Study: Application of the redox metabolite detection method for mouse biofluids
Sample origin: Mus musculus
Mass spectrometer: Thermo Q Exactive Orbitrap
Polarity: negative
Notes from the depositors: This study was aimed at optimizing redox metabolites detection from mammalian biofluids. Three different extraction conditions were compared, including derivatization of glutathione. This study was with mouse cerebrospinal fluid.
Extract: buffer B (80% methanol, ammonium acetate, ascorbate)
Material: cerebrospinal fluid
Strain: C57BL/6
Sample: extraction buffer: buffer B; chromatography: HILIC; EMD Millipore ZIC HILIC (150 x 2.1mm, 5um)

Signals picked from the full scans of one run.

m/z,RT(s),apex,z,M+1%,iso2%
216.910,714,1.1e5,-,-,-
140.978,714,7.5e4,-,-,-
94.993,714,6.0e4,-,-,-
152.918,714,4.9e4,-,-,-
200.987,714,4.8e4,-,-,-
98.956,714,4.4e4,-,-,-
264.899,714,4.2e4,-,-,-
238.892,714,4.1e4,-,-,-
259.013,714,3.6e4,-,-,-
174.041,714,3.4e4,-,-,-
258.882,714,3.2e4,-,-,-
136.940,714,3.2e4,-,-,-
236.912,714,2.7e4,-,-,-
330.871,714,2.4e4,-,-,-
86.025,714,2.3e4,-,-,-
167.038,714,2.1e4,-,-,-
300.867,714,2.0e4,-,-,-
336.859,714,2.0e4,-,-,-
224.907,715,7.8e4,-,-,-
279.053,716,1.0e5,-,-,-
187.025,716,7.5e4,-,-,-
134.048,716,5.1e4,-,-,-
208.935,716,4.6e4,-,-,-
134.865,716,4.4e4,-,-,-
166.023,716,3.2e4,-,-,-
242.905,716,2.7e4,-,-,-
168.013,716,2.7e4,-,-,-
134.916,716,2.3e4,-,-,-
174.909,716,2.2e4,-,-,-
112.999,716,2.2e4,-,-,-
210.932,716,2.1e4,-,-,-
235.954,718,3.9e4,-,-,-
170.997,718,2.1e4,-,-,-
181.015,718,2.1e4,-,-,-
111.009,721,1.2e5,-,-,-
128.035,723,1.6e5,-,-,-
361.042,723,4.3e4,-,-,-
294.180,723,3.3e4,-,-,-
83.014,723,2.3e4,-,-,-
158.944,723,2.2e4,-,-,-
93.035,725,1.1e5,-,-,-
112.041,725,2.3e4,-,-,-
120.972,725,1.9e4,-,-,-
140.978,727,1.1e5,-,-,-
220.937,727,3.5e4,-,-,-
133.066,727,2.2e4,-,-,-
242.221,727,2.0e4,-,-,-
153.092,727,2.0e4,-,-,-
159.103,727,1.9e4,-,-,-
226.036,729,2.7e4,-,-,-
352.895,729,2.2e4,-,-,-
192.023,729,2.1e4,-,-,-
244.906,731,5.0e4,-,-,-
357.066,731,3.7e4,-,-,-
125.900,731,2.7e4,-,-,-
306.898,731,2.4e4,-,-,-
157.051,731,2.3e4,-,-,-
238.889,734,2.8e4,-,-,-
296.884,734,1.9e4,-,-,-
278.057,736,1.1e5,-,-,-
187.025,736,7.8e4,-,-,-
432.127,736,3.4e4,-,-,-
224.916,736,3.3e4,-,-,-
154.999,736,2.5e4,-,-,-
288.887,736,2.3e4,-,-,-
306.986,736,2.0e4,-,-,-
93.019,738,3.1e4,-,-,-
158.976,738,2.4e4,-,-,-
96.009,738,2.2e4,-,-,-
132.868,740,6.3e4,-,-,-
144.030,740,2.4e4,-,-,-
159.103,740,2.1e4,-,-,-
96.978,742,7.9e4,-,-,-
136.975,742,1.9e4,-,-,-
394.966,744,1.8e5,1,17,11
279.053,744,1.2e5,-,-,-
312.915,745,3.4e4,-,-,-
346.878,745,2.5e4,-,-,-
196.011,745,1.9e4,-,-,-
326.188,747,4.1e4,-,-,-
298.914,747,3.5e4,-,-,-
254.221,747,2.2e4,-,-,-
266.151,747,2.0e4,-,-,-
211.134,747,1.9e4,-,-,-
194.083,749,2.2e4,-,-,-
299.044,749,2.1e4,-,-,-
125.061,749,2.0e4,-,-,-
127.999,751,3.0e4,-,-,-
223.077,751,2.1e4,-,-,-
166.015,751,2.0e4,-,-,-
416.842,751,1.9e4,-,-,-
95.980,753,1.3e5,-,-,-
320.896,753,3.8e4,-,-,-
134.961,753,2.4e4,-,-,-
167.038,756,2.7e4,-,-,-
187.025,760,6.3e4,-,-,-
220.008,760,4.5e4,-,-,-
107.050,760,2.7e4,-,-,-
182.956,760,1.9e4,-,-,-
80.965,762,1.2e5,-,-,-
185.009,762,9.7e4,-,-,-
96.977,762,7.4e4,-,-,-
134.865,762,3.2e4,-,-,-
166.958,762,2.7e4,-,-,-
158.944,762,2.3e4,-,-,-
248.927,762,2.0e4,-,-,-
306.985,763,3.1e4,-,-,-
278.057,764,5.0e4,-,-,-
145.062,764,3.8e4,-,-,-
146.966,764,3.4e4,-,-,-
125.900,764,3.2e4,-,-,-
93.019,764,3.0e4,-,-,-
400.869,764,2.9e4,-,-,-
257.981,764,2.2e4,-,-,-
268.924,764,2.2e4,-,-,-
116.983,764,2.1e4,-,-,-
74.994,767,6.7e4,-,-,-
237.871,767,3.0e4,-,-,-
238.870,767,2.4e4,-,-,-
199.025,767,2.3e4,-,-,-
169.098,769,2.5e4,-,-,-
239.871,769,2.0e4,-,-,-
234.872,770,2.7e4,-,-,-
240.871,771,4.5e4,-,-,-
163.113,771,2.2e4,-,-,-
242.873,771,1.8e4,-,-,-
394.852,772,3.3e4,-,-,-
312.902,773,2.5e4,-,-,-
434.844,773,2.2e4,-,-,-
138.020,775,8.7e4,-,-,-
93.019,775,2.9e4,-,-,-
196.011,775,2.3e4,-,-,-
131.072,775,2.2e4,-,-,-
131.083,775,2.0e4,-,-,-
134.973,777,3.1e4,-,-,-
227.072,777,2.7e4,-,-,-
321.047,777,2.4e4,-,-,-
117.019,780,1.5e5,-,-,-
187.025,780,1.1e5,-,-,-
180.958,780,1.1e5,-,-,-
220.008,780,7.3e4,-,-,-
186.004,780,5.8e4,-,-,-
194.940,780,5.4e4,-,-,-
278.057,780,5.2e4,-,-,-
176.028,780,4.4e4,-,-,-
327.036,780,3.6e4,-,-,-
293.049,780,3.3e4,-,-,-
306.986,780,3.0e4,-,-,-
249.042,780,3.0e4,-,-,-
134.865,780,2.9e4,-,-,-
324.058,780,2.8e4,-,-,-
275.013,780,2.5e4,-,-,-
233.924,780,2.4e4,-,-,-
121.041,780,2.4e4,-,-,-
269.078,780,2.4e4,-,-,-
138.942,780,2.4e4,-,-,-
248.928,780,2.0e4,-,-,-
194.082,780,2.0e4,-,-,-
103.004,780,2.0e4,-,-,-
197.958,782,2.5e4,-,-,-
207.139,782,2.1e4,-,-,-
298.047,784,2.9e4,-,-,-
133.066,784,2.1e4,-,-,-
225.186,784,1.9e4,-,-,-
127.040,786,2.5e4,-,-,-
93.019,786,2.5e4,-,-,-
144.030,786,2.0e4,-,-,-
234.933,786,2.0e4,-,-,-
208.935,788,2.2e4,-,-,-
139.015,788,2.1e4,-,-,-
105.019,791,1.7e5,-,-,-
186.005,791,1.1e5,-,-,-
239.004,791,9.8e4,-,-,-
114.020,791,9.1e4,-,-,-
145.062,791,7.6e4,-,-,-
220.008,791,6.7e4,-,-,-
86.000,791,6.1e4,-,-,-
154.999,791,4.6e4,-,-,-
200.020,791,4.1e4,-,-,-
324.058,791,4.0e4,-,-,-
113.024,791,3.7e4,-,-,-
362.993,791,2.2e4,-,-,-
136.863,791,2.2e4,-,-,-
103.999,791,2.1e4,-,-,-
118.942,791,2.0e4,-,-,-
86.025,791,1.9e4,-,-,-
340.204,792,2.9e4,-,-,-
128.035,793,1.7e5,1,8,-
122.968,793,1.3e5,-,-,-
134.048,793,5.1e4,-,-,-
151.051,793,2.0e4,-,-,-
151.040,795,1.0e5,-,-,-
350.037,795,3.7e4,-,-,-
93.019,795,2.8e4,-,-,-
135.945,795,2.8e4,-,-,-
234.158,795,2.3e4,-,-,-
163.113,795,2.3e4,-,-,-
262.908,797,8.8e4,-,-,-
140.966,799,7.2e4,-,-,-
344.853,802,2.0e4,-,-,-
187.025,804,1.6e5,-,-,-
278.057,804,1.1e5,-,-,-
186.005,804,7.0e4,-,-,-
220.008,804,5.5e4,-,-,-
239.004,804,4.7e4,-,-,-
324.057,804,4.2e4,-,-,-
86.000,804,3.9e4,-,-,-
83.014,804,2.7e4,-,-,-
286.923,804,2.6e4,-,-,-
153.092,804,2.2e4,-,-,-
173.082,806,2.7e4,-,-,-
362.855,806,2.0e4,-,-,-
221.182,808,1.9e4,-,-,-
170.997,810,2.0e4,-,-,-
96.977,813,7.1e4,-,-,-
204.913,813,6.8e4,-,-,-
148.962,813,3.8e4,-,-,-
93.019,813,3.3e4,-,-,-
125.024,813,2.2e4,-,-,-
236.105,813,2.0e4,-,-,-
296.883,813,2.0e4,-,-,-
140.978,815,1.1e5,-,-,-
220.147,815,3.3e4,-,-,-
334.897,817,5.5e4,-,-,-
306.985,817,2.4e4,-,-,-
121.041,817,2.0e4,-,-,-
151.077,817,2.0e4,-,-,-
199.134,817,1.9e4,-,-,-
315.000,818,2.3e4,-,-,-
110.025,819,1.6e5,-,-,-
117.056,819,2.2e4,-,-,-
144.976,821,2.4e4,-,-,-
95.980,823,1.1e5,-,-,-
328.880,823,7.2e4,-,-,-
239.020,823,2.4e4,-,-,-
260.929,823,1.9e4,-,-,-
134.961,823,1.9e4,-,-,-
117.019,826,1.5e5,-,-,-
310.878,826,3.2e4,-,-,-
93.019,826,3.0e4,-,-,-
125.097,826,2.1e4,-,-,-
131.071,826,1.9e4,-,-,-
222.915,828,1.7e5,-,-,-
352.894,828,2.5e4,-,-,-
125.061,828,2.1e4,-,-,-
147.030,830,1.3e5,-,-,-
94.993,830,9.9e4,-,-,-
292.891,830,4.2e4,-,-,-
155.947,830,3.1e4,-,-,-
174.962,830,1.8e4,-,-,-
276.932,832,3.2e4,-,-,-
157.051,832,2.2e4,-,-,-
126.020,832,2.0e4,-,-,-
136.033,834,5.6e4,-,-,-
279.053,834,4.6e4,-,-,-
187.025,834,3.6e4,-,-,-
93.019,834,3.2e4,-,-,-
138.942,834,2.2e4,-,-,-
194.082,834,2.0e4,-,-,-
173.958,837,1.0e5,-,-,-
227.020,837,4.3e4,-,-,-
235.954,837,2.9e4,-,-,-
395.969,837,2.7e4,-,-,-
221.182,839,2.5e4,-,-,-
133.014,839,2.0e4,-,-,-
241.035,839,1.9e4,-,-,-
166.015,841,2.3e4,-,-,-
133.066,841,2.1e4,-,-,-
140.978,843,1.1e5,-,-,-
96.970,843,6.7e4,-,-,-
149.097,843,2.8e4,-,-,-
185.009,844,1.0e5,-,-,-
279.053,844,4.1e4,-,-,-
125.097,844,2.0e4,-,-,-
144.030,844,2.0e4,-,-,-
353.201,844,1.9e4,-,-,-
241.145,846,3.0e4,-,-,-
146.102,846,2.9e4,-,-,-
174.955,847,6.3e4,-,-,-
181.959,847,2.1e4,-,-,-
313.186,847,1.9e4,-,-,-
135.045,849,4.0e4,-,-,-
93.019,849,2.7e4,-,-,-
170.997,849,2.3e4,-,-,-
76.970,850,1.9e5,-,-,-
153.113,850,1.8e5,-,-,-
321.200,850,2.2e4,-,-,-
268.925,850,2.1e4,-,-,-
185.091,852,2.9e4,-,-,-
147.030,853,1.3e5,-,-,-
197.958,853,2.1e4,-,-,-
127.040,855,2.1e4,-,-,-
87.045,856,1.4e5,-,-,-
258.921,856,5.8e4,-,-,-
114.020,856,3.3e4,-,-,-
187.061,856,2.4e4,-,-,-
299.045,856,2.3e4,-,-,-
135.945,856,2.3e4,-,-,-
141.056,856,2.0e4,-,-,-
293.176,858,1.4e5,-,-,-
110.025,858,1.4e5,-,-,-
251.016,858,3.7e4,-,-,-
169.098,858,2.1e4,-,-,-
130.087,858,2.0e4,-,-,-
234.933,858,2.0e4,-,-,-
111.045,859,2.1e4,-,-,-
112.040,861,2.5e4,-,-,-
172.917,861,2.4e4,-,-,-
223.077,861,2.1e4,-,-,-
220.937,862,3.0e4,-,-,-
265.164,862,1.9e4,-,-,-
128.997,864,1.2e5,-,-,-
395.969,864,2.3e4,-,-,-
84.009,865,9.9e4,-,-,-
296.884,867,2.2e4,-,-,-
306.986,867,2.1e4,-,-,-
125.061,867,1.9e4,-,-,-
115.040,868,1.1e5,-,-,-
112.999,868,2.6e4,-,-,-
96.978,871,6.6e4,-,-,-
168.013,871,3.0e4,-,-,-
211.134,871,2.1e4,-,-,-
434.844,871,1.9e4,-,-,-
185.010,873,5.6e4,-,-,-
136.034,873,4.7e4,-,-,-
187.025,873,3.1e4,-,-,-
125.900,873,2.3e4,-,-,-
151.077,873,2.3e4,-,-,-
227.021,873,2.2e4,-,-,-
167.038,873,2.1e4,-,-,-
344.854,873,2.1e4,-,-,-
332.897,873,2.0e4,-,-,-
110.025,876,1.5e5,-,-,-
93.019,876,2.9e4,-,-,-
144.976,876,2.6e4,-,-,-
159.067,876,2.6e4,-,-,-
144.030,876,2.2e4,-,-,-
362.855,876,2.0e4,-,-,-
234.933,877,2.4e4,-,-,-
166.015,879,1.9e4,-,-,-
395.969,880,4.0e4,-,-,-
306.985,880,2.6e4,-,-,-
170.997,880,2.3e4,-,-,-
301.051,880,2.1e4,-,-,-
96.009,880,2.1e4,-,-,-
166.958,880,1.9e4,-,-,-
311.059,880,1.9e4,-,-,-
195.086,882,4.7e4,-,-,-
288.887,882,2.3e4,-,-,-
138.942,882,2.1e4,-,-,-
146.966,883,7.8e4,-,-,-
132.868,883,2.4e4,-,-,-
123.057,883,2.3e4,-,-,-
394.965,884,1.7e5,1,17,12
205.095,885,5.5e4,-,-,-
131.083,885,5.1e4,-,-,-
105.936,885,3.9e4,-,-,-
176.028,885,2.5e4,-,-,-
197.958,885,2.2e4,-,-,-
309.174,885,2.0e4,-,-,-
165.997,886,1.9e4,-,-,-
133.014,886,1.9e4,-,-,-
235.954,888,2.6e4,-,-,-
178.060,888,1.9e4,-,-,-
245.087,890,2.7e4,-,-,-
138.093,891,5.4e4,-,-,-
93.019,891,2.5e4,-,-,-
196.936,891,2.2e4,-,-,-
124.988,892,2.7e4,-,-,-
182.109,892,2.5e4,-,-,-
235.079,892,2.0e4,-,-,-
96.977,894,7.3e4,-,-,-
276.932,894,2.8e4,-,-,-
241.035,895,2.0e4,-,-,-
129.092,897,1.3e5,-,-,-
163.113,897,2.7e4,-,-,-
131.072,897,2.2e4,-,-,-
130.051,898,1.9e4,-,-,-
83.014,898,1.9e4,-,-,-
313.931,900,4.8e4,-,-,-
107.934,900,2.3e4,-,-,-
93.019,900,2.2e4,-,-,-
127.999,900,2.2e4,-,-,-
114.936,900,1.9e4,-,-,-
170.997,901,1.9e4,-,-,-
223.134,903,1.9e4,-,-,-
169.124,904,2.9e4,-,-,-
119.050,904,2.3e4,-,-,-
233.924,904,2.1e4,-,-,-
294.135,906,4.0e4,-,-,-
169.087,906,3.0e4,-,-,-
176.028,906,2.0e4,-,-,-
111.045,906,1.9e4,-,-,-
94.993,907,1.4e5,-,-,-
360.889,907,2.1e4,-,-,-
166.015,909,1.9e4,-,-,-
93.019,910,3.0e4,-,-,-
83.014,910,2.2e4,-,-,-
134.048,912,4.2e4,-,-,-
94.030,912,1.9e4,-,-,-
